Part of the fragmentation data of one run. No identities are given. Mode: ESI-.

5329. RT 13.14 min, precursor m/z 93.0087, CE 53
50.9036 639
55.2012 524
67.5129 615
75.9119 676
76.7757 756
77.4034 603
78.1566 660
83.1272 610
84.7091 676
93.0103 999

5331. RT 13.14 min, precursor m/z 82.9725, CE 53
54.5824 999

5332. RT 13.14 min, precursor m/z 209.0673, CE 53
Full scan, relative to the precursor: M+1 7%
58.4920 557
71.5824 574
72.4524 758
77.7132 642
78.9596 999
85.0500 628
128.4942 681
185.6016 661

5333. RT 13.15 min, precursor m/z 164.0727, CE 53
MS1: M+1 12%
52.9387 383
78.0817 467
91.9895 580
147.0469 999

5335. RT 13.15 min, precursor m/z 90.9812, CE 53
60.4129 743
61.5545 736
69.7047 798
76.7099 783
89.1235 999

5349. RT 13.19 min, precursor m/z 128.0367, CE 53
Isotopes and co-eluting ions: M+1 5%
51.8813 47
58.0963 55
67.1695 60
77.4843 52
100.0887 51
108.2989 76
123.8215 65
128.0367 999

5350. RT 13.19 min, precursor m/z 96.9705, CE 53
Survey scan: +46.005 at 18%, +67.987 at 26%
78.9594 999
96.9706 82

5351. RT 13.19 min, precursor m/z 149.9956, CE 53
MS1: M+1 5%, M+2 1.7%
50.6782 526
64.7877 444
72.8875 484
73.6148 431
91.9930 999
114.9268 550
137.2449 547

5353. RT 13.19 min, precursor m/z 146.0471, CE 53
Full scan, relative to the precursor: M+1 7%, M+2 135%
63.3927 830
73.5603 722
78.6063 937
102.0578 999
112.4448 791

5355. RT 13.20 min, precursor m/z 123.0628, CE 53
76.5436 507
77.0288 999
100.7533 515
103.2409 517
106.1107 583
112.7691 562

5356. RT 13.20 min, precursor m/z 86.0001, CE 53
50.5116 771
54.3125 803
57.5236 840
62.1336 999

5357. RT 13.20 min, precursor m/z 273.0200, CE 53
63.5928 287
68.9959 999
82.3153 348
94.7188 309
96.1796 308
155.7532 304
173.8348 323
182.1945 309
264.4503 334

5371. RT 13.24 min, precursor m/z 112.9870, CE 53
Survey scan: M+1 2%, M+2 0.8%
68.9959 999
112.9870 44

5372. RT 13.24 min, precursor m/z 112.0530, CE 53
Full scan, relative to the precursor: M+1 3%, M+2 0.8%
54.7073 10
55.2392 10
75.4551 11
82.5699 10
85.9569 10
86.5649 11
95.3537 11
112.0532 999

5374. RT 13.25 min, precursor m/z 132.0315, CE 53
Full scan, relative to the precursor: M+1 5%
64.0019 449
66.9276 483
72.0594 532
88.0412 999

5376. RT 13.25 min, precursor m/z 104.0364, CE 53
52.9978 187
72.0093 462
74.0250 999
91.0408 190
104.0366 270

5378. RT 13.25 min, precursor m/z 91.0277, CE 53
60.5409 999
75.0311 812
76.5570 958
82.1826 852
83.9003 874

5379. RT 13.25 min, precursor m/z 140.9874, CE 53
56.3494 526
72.2255 663
91.9892 999

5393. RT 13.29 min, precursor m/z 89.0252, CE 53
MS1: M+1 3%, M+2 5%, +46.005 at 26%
51.7352 14
52.0815 13
52.5611 14
52.5652 13
56.8189 13
66.7130 13
73.1443 15
75.5058 15
82.6809 14
86.1277 18
89.0251 999

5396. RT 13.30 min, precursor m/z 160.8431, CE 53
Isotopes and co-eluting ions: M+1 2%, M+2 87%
58.4953 71
59.9655 78
70.2065 91
73.0301 122
82.4896 80
83.6704 75
85.6796 98
88.5499 98
101.4599 83
160.8436 999

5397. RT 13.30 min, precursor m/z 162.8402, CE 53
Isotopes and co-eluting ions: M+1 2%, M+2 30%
75.9727 114
91.9898 141
101.9345 135
105.8513 131
124.0686 148
162.8406 999

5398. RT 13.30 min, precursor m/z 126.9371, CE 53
55.8368 143
67.4656 133
70.8709 138
82.9466 999
90.5874 141
94.7967 186
102.3777 163

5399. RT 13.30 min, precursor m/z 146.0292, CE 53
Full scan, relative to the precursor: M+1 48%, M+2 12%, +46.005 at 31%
91.9936 999
97.1125 634
119.8604 729
119.8928 691
140.9808 870

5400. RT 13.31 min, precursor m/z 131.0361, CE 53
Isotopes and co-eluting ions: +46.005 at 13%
52.2933 917
61.9889 832
78.8286 999
79.0229 785
91.9938 908
93.4689 906
124.3328 970

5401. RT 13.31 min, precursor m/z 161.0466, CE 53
50.7968 658
55.9709 761
56.8384 847
65.7948 909
70.1029 779
71.5676 850
117.4442 830
144.5921 999

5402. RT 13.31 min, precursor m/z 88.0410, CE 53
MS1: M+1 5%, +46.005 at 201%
52.7125 158
60.8008 187
70.6166 198
80.5954 192
88.0412 999

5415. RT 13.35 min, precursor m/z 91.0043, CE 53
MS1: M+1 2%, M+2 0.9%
55.9828 759
63.0555 999
64.9215 817
83.0941 865

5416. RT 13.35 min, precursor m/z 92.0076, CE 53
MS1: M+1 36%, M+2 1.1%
53.4475 967
57.7804 948
67.1553 878
77.3616 934
79.2929 999

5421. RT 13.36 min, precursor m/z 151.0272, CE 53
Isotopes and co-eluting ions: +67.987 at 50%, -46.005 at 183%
91.9879 565
91.9928 769
108.0218 999
135.8728 530
151.0265 553

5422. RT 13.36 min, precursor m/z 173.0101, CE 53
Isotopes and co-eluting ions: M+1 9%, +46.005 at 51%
53.7789 639
58.6021 688
72.4727 733
105.5357 796
106.9143 821
123.3961 880
144.0129 719
154.9479 999

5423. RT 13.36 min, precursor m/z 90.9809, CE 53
52.4897 720
63.1008 784
70.1033 813
77.6951 757
80.0462 999

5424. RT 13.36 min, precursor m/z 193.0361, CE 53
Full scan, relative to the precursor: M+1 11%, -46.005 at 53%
64.9765 434
91.9921 999
123.0252 466
149.1560 555
179.8959 459

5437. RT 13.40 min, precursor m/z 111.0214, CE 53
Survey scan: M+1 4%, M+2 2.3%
78.9593 285
92.0386 62
93.0245 52
111.0214 999

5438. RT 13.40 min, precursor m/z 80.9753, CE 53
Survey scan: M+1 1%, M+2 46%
50.7838 639
62.0213 836
64.5687 841
77.5089 995
78.1569 999

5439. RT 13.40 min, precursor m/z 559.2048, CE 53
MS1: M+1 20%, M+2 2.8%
78.9595 999
168.0446 86
242.0803 100
302.1015 70

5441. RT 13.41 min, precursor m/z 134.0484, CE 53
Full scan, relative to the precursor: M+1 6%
70.0867 135
72.0176 146
91.9906 397
92.0265 196
102.9964 134
107.0380 453
134.0486 999

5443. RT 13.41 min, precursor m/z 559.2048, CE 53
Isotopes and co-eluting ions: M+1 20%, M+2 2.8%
78.9595 999
91.9910 60
96.0231 31
131.8685 35
168.0442 67
168.0679 39
218.8818 38
242.0819 43
243.0819 48

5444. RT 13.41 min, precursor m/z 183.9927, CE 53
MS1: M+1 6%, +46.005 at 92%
52.3632 203
53.2578 234
61.3079 225
68.9963 789
69.9995 560
91.9907 999
92.7869 260
105.5365 239

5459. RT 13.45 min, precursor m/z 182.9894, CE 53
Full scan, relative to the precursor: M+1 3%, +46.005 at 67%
68.9958 999
112.9871 220

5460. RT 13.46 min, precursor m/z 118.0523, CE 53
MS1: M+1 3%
72.0092 507
74.0250 999
74.0334 177
88.9756 124
118.0528 334

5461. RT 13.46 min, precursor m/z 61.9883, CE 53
61.9884 999

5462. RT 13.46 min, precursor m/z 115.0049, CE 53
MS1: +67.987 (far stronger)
51.7461 109
58.8018 101
66.1960 103
66.2830 113
66.8438 134
68.1514 118
73.3823 107
91.9907 999
105.3648 127

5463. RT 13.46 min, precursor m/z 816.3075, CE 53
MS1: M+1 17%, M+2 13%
78.9595 999
168.0445 46
242.0804 99

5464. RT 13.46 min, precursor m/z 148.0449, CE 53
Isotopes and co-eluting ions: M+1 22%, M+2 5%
50.3735 776
55.9931 666
65.3886 766
69.5578 999
75.1211 703
118.1613 897
129.2015 771
133.1833 940
134.1159 916

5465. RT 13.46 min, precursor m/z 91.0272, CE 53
51.3412 858
54.6645 874
56.4053 823
58.7800 818
85.1133 881
89.1711 999

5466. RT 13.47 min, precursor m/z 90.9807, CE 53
57.0199 762
77.1056 999
88.2517 868

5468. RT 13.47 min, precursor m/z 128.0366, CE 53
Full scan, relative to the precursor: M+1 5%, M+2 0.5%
54.5087 463
64.4276 500
72.2592 498
80.2267 614
84.9439 999
91.9905 813
100.8587 576
103.2418 586
107.3133 562

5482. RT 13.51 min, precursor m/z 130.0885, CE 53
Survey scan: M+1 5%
53.7276 127
68.7928 124
88.0411 399
92.7494 154
93.9359 142
130.0887 999

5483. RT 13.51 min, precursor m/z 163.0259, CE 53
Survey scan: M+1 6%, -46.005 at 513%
70.3976 891
70.9403 839
81.1312 972
85.4955 823
102.8310 999
153.9777 986

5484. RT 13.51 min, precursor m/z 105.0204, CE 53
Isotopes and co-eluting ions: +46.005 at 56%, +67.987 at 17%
55.9526 206
59.0138 817
72.9935 256
75.0088 286
91.9925 336
105.0207 999

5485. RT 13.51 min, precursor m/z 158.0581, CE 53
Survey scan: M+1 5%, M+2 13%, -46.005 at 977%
91.0396 154
91.9882 148
91.9930 198
112.0531 999

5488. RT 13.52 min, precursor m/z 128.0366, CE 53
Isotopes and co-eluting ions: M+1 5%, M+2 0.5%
54.0594 977
70.7999 871
77.2790 906
98.7926 814
112.0771 999

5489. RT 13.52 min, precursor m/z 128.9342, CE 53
49.9984 331
51.9609 329
84.9437 681
91.9921 999
94.0561 376

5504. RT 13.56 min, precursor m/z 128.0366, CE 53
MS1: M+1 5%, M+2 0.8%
72.5790 30
88.8653 32
91.9897 34
128.0368 999

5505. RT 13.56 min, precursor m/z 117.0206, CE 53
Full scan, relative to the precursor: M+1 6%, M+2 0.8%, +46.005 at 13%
73.0297 999
99.0098 103
117.0209 256

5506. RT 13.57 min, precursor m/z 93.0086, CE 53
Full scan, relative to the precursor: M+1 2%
56.0012 962
56.2962 999
65.0145 923
67.2979 993

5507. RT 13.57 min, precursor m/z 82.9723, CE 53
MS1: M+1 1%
55.0817 912
68.4734 878
70.6750 999
77.9289 865

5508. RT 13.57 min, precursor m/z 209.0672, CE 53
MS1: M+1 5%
51.3121 586
66.2439 737
67.1358 814
73.3114 774
83.2771 815
91.9922 999
195.3187 944

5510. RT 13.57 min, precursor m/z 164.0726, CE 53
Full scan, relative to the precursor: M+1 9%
72.0092 630
74.9742 474
91.9895 999
108.9096 497
124.8933 473
147.0462 690
152.0515 450

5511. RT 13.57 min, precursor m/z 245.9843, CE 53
61.9883 999
91.9886 63
168.1349 54
195.0733 53

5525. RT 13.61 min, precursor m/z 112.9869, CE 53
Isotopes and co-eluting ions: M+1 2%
68.9959 999

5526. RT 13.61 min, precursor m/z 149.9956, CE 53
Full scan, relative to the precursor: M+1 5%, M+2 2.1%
84.0832 147
91.9900 999
106.0059 204
130.1347 202
149.9973 204

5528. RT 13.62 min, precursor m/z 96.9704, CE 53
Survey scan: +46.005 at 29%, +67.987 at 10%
78.9594 999
96.9706 56

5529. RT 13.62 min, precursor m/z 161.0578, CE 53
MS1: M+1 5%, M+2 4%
57.2036 564
59.6011 609
62.2075 540
66.3692 631
68.0007 685
101.0256 746
131.0485 999

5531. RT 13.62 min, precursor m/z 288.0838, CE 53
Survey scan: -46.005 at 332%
52.8488 800
62.1795 699
63.3337 827
65.4098 859
76.5370 814
78.3205 699
81.2305 743
93.6155 977
106.3295 999
126.7587 826

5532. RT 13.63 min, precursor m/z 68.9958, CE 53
55.5390 999
56.2408 897
60.6689 968

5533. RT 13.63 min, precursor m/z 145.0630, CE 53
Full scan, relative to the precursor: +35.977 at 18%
50.8807 706
57.1017 831
66.6258 688
74.7188 668
91.9888 999
145.0630 765

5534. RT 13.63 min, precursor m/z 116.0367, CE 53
76.9584 852
76.9631 999
76.9999 905

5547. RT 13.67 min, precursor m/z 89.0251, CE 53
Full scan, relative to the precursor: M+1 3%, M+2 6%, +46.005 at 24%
50.4004 13
81.0244 17
89.0251 999

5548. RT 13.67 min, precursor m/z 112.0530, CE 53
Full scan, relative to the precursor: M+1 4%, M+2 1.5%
77.0092 11
81.9670 10
91.9912 11
97.9051 10
110.0371 12
112.0531 999

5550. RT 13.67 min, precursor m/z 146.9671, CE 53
61.9883 999
67.0456 47
103.0729 42
110.0198 43

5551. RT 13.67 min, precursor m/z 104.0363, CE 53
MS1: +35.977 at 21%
72.0093 712
74.0250 999
91.9896 351
104.0364 564

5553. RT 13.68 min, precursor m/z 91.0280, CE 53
64.3419 901
72.6920 920
72.6958 999

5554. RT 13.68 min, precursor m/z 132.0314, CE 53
73.0583 588
76.5095 619
88.0410 999

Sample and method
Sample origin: Mus musculus
Instrument: Thermo Q Exactive Orbitrap
Study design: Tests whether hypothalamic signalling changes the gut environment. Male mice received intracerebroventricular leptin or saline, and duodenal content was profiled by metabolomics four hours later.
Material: duodenum intestinal content
Time: 4 h after injection
Treatment: vehicle (saline)
Run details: sample source: Intestinal content; treatment group: Vehicle
Study: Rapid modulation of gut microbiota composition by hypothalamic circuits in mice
